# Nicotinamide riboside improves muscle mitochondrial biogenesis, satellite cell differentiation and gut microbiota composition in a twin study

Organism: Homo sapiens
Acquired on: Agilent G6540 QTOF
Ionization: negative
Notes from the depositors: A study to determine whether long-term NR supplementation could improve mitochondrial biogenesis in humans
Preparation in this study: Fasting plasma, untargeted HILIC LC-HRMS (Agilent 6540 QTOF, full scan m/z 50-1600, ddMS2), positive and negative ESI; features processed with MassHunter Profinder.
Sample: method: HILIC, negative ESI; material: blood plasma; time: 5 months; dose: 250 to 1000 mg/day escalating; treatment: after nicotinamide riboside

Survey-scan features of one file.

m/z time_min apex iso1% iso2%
294.982 6.18 8.8e2 - -
394.987 6.19 7.6e2 - -
610.998 6.20 7.7e2 - -
322.993 6.21 8.6e2 - -
470.999 6.22 8.8e2 - -
604.991 6.22 8.6e2 - -
478.995 6.22 7.9e2 - -
586.996 6.22 7.6e2 - -
326.991 6.23 1.2e3 - -
350.993 6.23 1.1e3 - -
368.990 6.23 7.6e2 - -
550.999 6.24 9.2e2 - -
416.998 6.24 9.1e2 - -
549.000 6.24 8.6e2 - -
476.992 6.24 8.3e2 - -
622.999 6.24 8.2e2 - -
388.996 6.24 7.7e2 - -
588.995 6.24 7.5e2 - -
294.986 6.25 1.2e3 - -
426.994 6.25 9.6e2 - -
450.994 6.25 9.2e2 - -
444.987 6.25 8.7e2 - -
424.989 6.25 8.4e2 - -
262.994 6.25 8.4e2 - -
761.004 6.25 8.2e2 - -
230.989 6.25 7.9e2 - -
400.995 6.25 7.7e2 - -
348.994 6.25 7.5e2 - -
370.997 6.26 1.0e3 - -
406.993 6.26 9.8e2 - -
372.994 6.26 9.4e2 - -
516.997 6.26 9.2e2 - -
731.007 6.26 8.1e2 - -
533.000 6.26 8.0e2 - -
281.036 6.26 7.9e2 - -
544.995 6.26 7.8e2 - -
341.000 6.26 7.8e2 - -
430.995 6.26 7.6e2 - -
324.991 6.27 9.7e2 - -
408.993 6.27 9.6e2 - -
504.999 6.27 9.6e2 - -
308.997 6.27 9.3e2 - -
382.996 6.27 9.3e2 - -
338.995 6.27 9.3e2 - -
354.989 6.27 8.5e2 - -
366.998 6.27 7.8e2 - -
501.000 6.27 7.8e2 - -
466.997 6.28 8.3e2 - -
525.001 6.28 8.3e2 - -
464.999 6.28 8.3e2 - -
468.994 6.28 7.9e2 - -
333.000 6.28 7.8e2 - -
187.942 6.29 1.1e3 - -
473.002 6.29 1.1e3 - -
499.001 6.29 8.3e2 - -
617.001 6.29 7.8e2 - -
376.991 6.30 1.1e3 - -
537.003 6.30 8.7e2 - -
180.990 6.31 9.7e2 - -
624.997 6.31 8.8e2 - -
446.997 6.31 7.7e2 - -
442.994 6.31 7.7e2 - -
637.005 6.31 7.6e2 - -
268.986 6.32 1.1e3 - -
450.992 6.32 9.0e2 - -
612.999 6.32 7.5e2 - -
609.001 6.33 7.6e2 - -
396.994 6.34 8.7e2 - -
484.996 6.34 8.1e2 - -
516.992 6.35 7.6e2 - -
326.989 6.36 9.9e2 - -
540.997 6.36 8.1e2 - -
192.991 6.36 7.5e2 - -
562.999 6.37 7.8e2 - -
681.002 6.37 7.7e2 - -
472.995 6.38 8.8e2 - -
554.999 6.38 8.3e2 - -
462.998 6.38 7.9e2 - -
291.084 6.38 7.8e2 - -
220.988 6.41 9.2e2 - -
458.995 6.43 8.4e2 - -
594.995 6.44 8.1e2 - -
512.992 6.44 7.9e2 - -
268.989 6.45 1.0e3 - -
711.988 6.45 9.3e2 - -
1057.998 6.45 8.8e2 - -
631.002 6.45 8.1e2 - -
417.000 6.45 8.0e2 - -
392.992 6.45 7.9e2 - -
481.000 6.45 7.7e2 - -
368.991 6.46 9.4e2 - -
432.994 6.46 8.9e2 - -
1080.991 6.46 7.8e2 39 -
236.979 6.46 7.7e2 - -
581.002 6.46 7.6e2 - -
342.995 6.46 7.6e2 - -
324.995 6.47 9.3e2 - -
540.996 6.47 8.4e2 - -
388.994 6.48 9.0e2 - -
450.989 6.48 8.3e2 - -
509.000 6.49 9.1e2 - -
438.994 6.49 8.6e2 - -
666.991 6.49 7.5e2 - -
302.991 6.49 7.5e2 - -
394.992 6.50 8.6e2 - -
498.998 6.50 8.5e2 - -
296.998 6.50 8.3e2 - -
651.000 6.50 8.0e2 - -
645.009 6.50 8.0e2 - -
759.006 6.50 7.9e2 - -
734.986 6.50 7.6e2 - -
386.990 6.51 8.9e2 - -
710.996 6.51 7.7e2 - -
316.988 6.51 7.6e2 - -
452.994 6.51 7.6e2 - -
711.009 6.52 8.4e2 - -
298.995 6.52 8.2e2 - -
574.998 6.52 7.7e2 - -
719.005 6.52 7.6e2 - -
356.991 6.53 1.1e3 - -
423.000 6.53 8.6e2 - -
490.993 6.54 9.0e2 - -
118.993 6.54 8.7e2 - -
448.994 6.55 9.5e2 - -
314.990 6.56 1.0e3 - -
318.985 6.56 9.8e2 - -
456.996 6.56 9.4e2 - -
490.996 6.56 7.8e2 - -
373.006 6.57 9.8e2 - -
439.000 6.57 8.8e2 - -
436.993 6.57 8.1e2 - -
705.005 6.57 7.9e2 - -
300.996 6.58 9.0e2 - -
518.995 6.58 8.1e2 - -
424.991 6.58 7.8e2 - -
494.995 6.58 7.6e2 - -
294.985 6.59 9.1e2 - -
374.991 6.60 1.0e3 - -
346.996 6.60 8.5e2 - -
450.999 6.60 8.5e2 - -
230.987 6.60 7.5e2 - -
440.996 6.62 9.5e2 - -
619.004 6.62 8.2e2 - -
368.988 6.62 8.1e2 - -
728.997 6.65 7.8e2 - -
468.992 6.65 7.7e2 - -
334.995 6.67 8.0e2 - -
402.996 6.67 7.5e2 - -
364.992 6.68 8.3e2 - -
579.000 6.68 8.2e2 - -
426.991 6.68 7.6e2 - -
544.994 6.68 7.5e2 - -
552.997 6.69 8.4e2 - -
415.000 6.69 7.8e2 - -
683.001 6.70 9.0e2 - -
382.996 6.70 8.9e2 - -
450.993 6.71 8.7e2 - -
417.000 6.71 8.7e2 - -
354.989 6.72 1.0e3 - -
597.005 6.72 8.6e2 - -
444.990 6.72 8.5e2 - -
384.994 6.73 1.1e3 - -
314.991 6.73 1.0e3 - -
500.994 6.73 8.1e2 - -
418.992 6.73 7.8e2 - -
510.996 6.73 7.5e2 - -
408.994 6.74 1.1e3 - -
496.991 6.75 8.5e2 - -
420.992 6.75 8.0e2 - -
332.998 6.75 7.6e2 - -
605.001 6.76 7.5e2 - -
374.991 6.77 9.7e2 - -
328.990 6.77 8.9e2 - -
613.005 6.77 8.1e2 - -
294.984 6.77 8.1e2 - -
576.996 6.77 7.6e2 - -
566.996 6.77 7.6e2 - -
358.998 6.78 1.0e3 - -
376.987 6.78 8.0e2 - -
438.998 6.79 8.5e2 - -
558.995 6.80 8.5e2 - -
236.982 6.80 8.0e2 - -
326.992 6.82 1.1e3 - -
733.008 6.82 7.6e2 - -
538.998 6.82 7.6e2 - -
318.985 6.83 8.8e2 - -
399.001 6.83 7.9e2 - -
432.997 6.83 7.7e2 - -
316.987 6.83 7.5e2 - -
512.998 6.84 8.6e2 - -
526.995 6.84 8.0e2 - -
616.997 6.84 7.9e2 - -
396.993 6.85 8.0e2 - -
530.997 6.85 7.7e2 - -
733.001 6.86 8.5e2 - -
474.994 6.86 8.4e2 - -
636.999 6.86 8.4e2 - -
392.988 6.87 8.0e2 - -
434.998 6.87 7.9e2 - -
506.996 6.88 8.0e2 - -
382.998 6.88 7.8e2 - -
522.998 6.89 9.1e2 - -
534.998 6.89 7.8e2 - -
677.004 6.90 8.5e2 - -
364.991 6.90 8.4e2 - -
516.997 6.90 8.4e2 - -
558.991 6.92 8.6e2 - -
336.993 6.92 8.3e2 - -
522.994 6.92 8.1e2 - -
417.002 6.93 1.0e3 - -
268.987 6.93 1.0e3 - -
384.993 6.93 1.0e3 - -
292.986 6.93 8.0e2 - -
418.993 6.93 7.7e2 - -
324.992 6.94 9.2e2 - -
472.997 6.94 7.6e2 - -
372.996 6.96 9.4e2 - -
400.993 6.96 9.1e2 - -
414.994 6.96 7.8e2 - -
570.995 6.97 8.7e2 - -
456.993 6.98 1.0e3 - -
663.006 6.98 8.1e2 - -
416.996 6.98 8.0e2 - -
433.001 6.98 7.9e2 - -
524.996 6.98 7.6e2 - -
687.010 6.99 1.1e3 - -
228.992 6.99 1.0e3 - -
294.987 6.99 9.5e2 - -
226.995 6.99 9.4e2 - -
300.994 6.99 8.0e2 - -
452.999 7.00 1.0e3 - -
539.000 7.00 8.2e2 - -
489.000 7.00 8.1e2 - -
274.997 7.01 7.7e2 - -
466.998 7.01 7.7e2 - -
376.995 7.02 8.3e2 - -
358.996 7.03 1.1e3 - -
434.994 7.03 8.0e2 - -
350.995 7.03 7.9e2 - -
691.003 7.03 7.7e2 - -
318.984 7.04 1.1e3 - -
492.996 7.05 9.2e2 - -
619.002 7.05 8.8e2 - -
564.996 7.05 8.5e2 - -
314.991 7.05 7.9e2 - -
518.992 7.05 7.8e2 - -
468.998 7.06 8.0e2 - -
484.997 7.07 8.9e2 - -
408.994 7.08 1.0e3 - -
356.995 7.08 9.2e2 - -
621.001 7.08 7.5e2 - -
426.991 7.10 8.5e2 - -
318.989 7.10 7.9e2 - -
386.993 7.10 7.6e2 - -
430.994 7.11 8.1e2 - -
580.998 7.12 9.3e2 - -
352.986 7.12 8.4e2 - -
634.999 7.12 7.9e2 - -
376.992 7.12 7.8e2 - -
370.995 7.12 7.5e2 - -
594.998 7.12 7.5e2 - -
354.984 7.13 9.4e2 - -
508.991 7.13 9.0e2 - -
334.994 7.13 7.7e2 - -
259.000 7.14 8.4e2 - -
505.000 7.14 8.1e2 - -
376.988 7.15 8.9e2 - -
406.994 7.15 7.8e2 - -
416.999 7.16 8.3e2 - -
478.995 7.17 8.1e2 - -
440.995 7.18 1.1e3 - -
599.004 7.18 7.5e2 - -
308.998 7.20 1.1e3 - -
679.003 7.20 7.7e2 - -
655.001 7.20 7.5e2 - -
244.987 7.21 1.0e3 - -
256.986 7.21 9.7e2 - -
402.996 7.21 8.2e2 - -
502.995 7.21 8.0e2 - -
410.995 7.21 7.6e2 - -
598.996 7.22 9.1e2 - -
464.997 7.22 7.7e2 - -
452.998 7.22 7.6e2 - -
376.995 7.24 7.8e2 - -
332.997 7.24 7.8e2 - -
368.993 7.25 8.2e2 - -
424.992 7.25 7.7e2 - -
498.995 7.26 8.4e2 - -
458.992 7.26 7.7e2 - -
302.990 7.28 8.2e2 - -
522.998 7.28 7.5e2 - -
482.994 7.29 1.0e3 - -
594.997 7.29 7.5e2 - -
456.993 7.30 9.4e2 - -
396.994 7.30 8.1e2 - -
607.000 7.31 9.1e2 - -
591.004 7.33 7.9e2 - -
645.000 7.33 7.6e2 - -
344.988 7.34 8.0e2 - -
614.997 7.35 8.3e2 - -
402.992 7.35 8.2e2 - -
598.991 7.36 9.6e2 - -
423.000 7.36 9.1e2 - -
296.997 7.36 7.8e2 - -
739.002 7.37 7.9e2 - -
502.993 7.38 8.6e2 - -
587.000 7.38 8.1e2 - -
400.992 7.39 1.1e3 - -
386.996 7.39 8.5e2 - -
455.000 7.39 8.0e2 - -
473.000 7.39 7.9e2 - -
468.997 7.39 7.5e2 - -
374.991 7.40 1.0e3 - -
356.994 7.40 9.9e2 - -
306.999 7.40 9.1e2 - -
504.998 7.41 9.1e2 - -
341.002 7.42 7.5e2 - -
456.990 7.43 9.5e2 - -
346.993 7.44 8.5e2 - -
268.987 7.45 1.2e3 - -
466.995 7.45 7.8e2 - -
629.002 7.45 7.5e2 - -
499.001 7.46 8.4e2 - -
386.988 7.46 7.9e2 - -
296.996 7.47 8.6e2 - -
250.996 7.48 9.5e2 - -
487.001 7.48 7.9e2 - -
657.000 7.50 8.1e2 - -
548.998 7.50 7.8e2 - -
291.002 7.50 7.8e2 - -
338.993 7.50 7.6e2 - -
406.993 7.51 8.6e2 - -
701.001 7.51 8.2e2 - -
424.990 7.51 7.5e2 - -
244.988 7.52 9.7e2 - -
350.991 7.52 9.1e2 - -
318.986 7.52 8.8e2 - -
524.999 7.53 8.7e2 - -
324.994 7.53 8.0e2 - -
534.996 7.54 8.2e2 - -
422.996 7.54 7.9e2 - -
256.987 7.55 7.7e2 - -
550.993 7.55 7.6e2 - -
246.959 7.56 7.9e2 - -
480.993 7.56 7.5e2 - -
314.990 7.57 1.1e3 - -
458.995 7.57 8.0e2 - -
446.998 7.57 7.5e2 - -
160.842 7.60 9.6e2 - -
631.000 7.60 7.9e2 - -
588.997 7.60 7.7e2 - -
132.868 7.61 9.6e2 - -
570.997 7.61 8.2e2 - -
274.994 7.61 8.1e2 - -
440.994 7.61 7.6e2 - -
458.986 7.62 7.5e2 - -
420.998 7.63 8.3e2 - -
244.989 7.64 1.0e3 - -
347.000 7.64 9.8e2 - -
283.002 7.64 7.8e2 - -
568.998 7.64 7.5e2 - -
348.998 7.65 9.0e2 - -
634.998 7.65 8.2e2 - -
368.984 7.65 8.1e2 - -
432.998 7.65 8.1e2 - -
434.998 7.65 8.1e2 - -
468.994 7.66 9.4e2 - -
344.990 7.66 7.5e2 - -
548.997 7.67 8.5e2 - -
540.992 7.67 8.0e2 - -
300.991 7.68 8.2e2 - -
418.990 7.68 8.0e2 - -
434.989 7.70 7.9e2 - -
514.997 7.71 8.5e2 - -
268.990 7.73 9.2e2 - -
454.998 7.73 9.1e2 - -
254.989 7.73 8.8e2 - -
350.995 7.73 8.2e2 - -
402.987 7.73 7.6e2 - -
294.983 7.73 7.6e2 - -
370.995 7.74 9.0e2 - -
391.002 7.74 8.8e2 - -
384.991 7.75 8.4e2 - -
581.000 7.75 7.8e2 - -
554.998 7.75 7.8e2 - -
473.000 7.76 9.4e2 - -
386.992 7.76 7.7e2 - -
400.993 7.78 9.3e2 - -
324.992 7.78 8.1e2 - -
564.999 7.78 7.9e2 - -
587.001 7.78 7.5e2 - -
350.991 7.79 1.1e3 - -
516.995 7.80 8.3e2 - -
488.992 7.80 7.5e2 - -
530.996 7.81 8.1e2 - -
679.000 7.81 7.8e2 - -
376.988 7.82 1.0e3 - -
490.998 7.82 7.5e2 - -
705.001 7.83 9.4e2 - -
356.992 7.83 9.2e2 - -
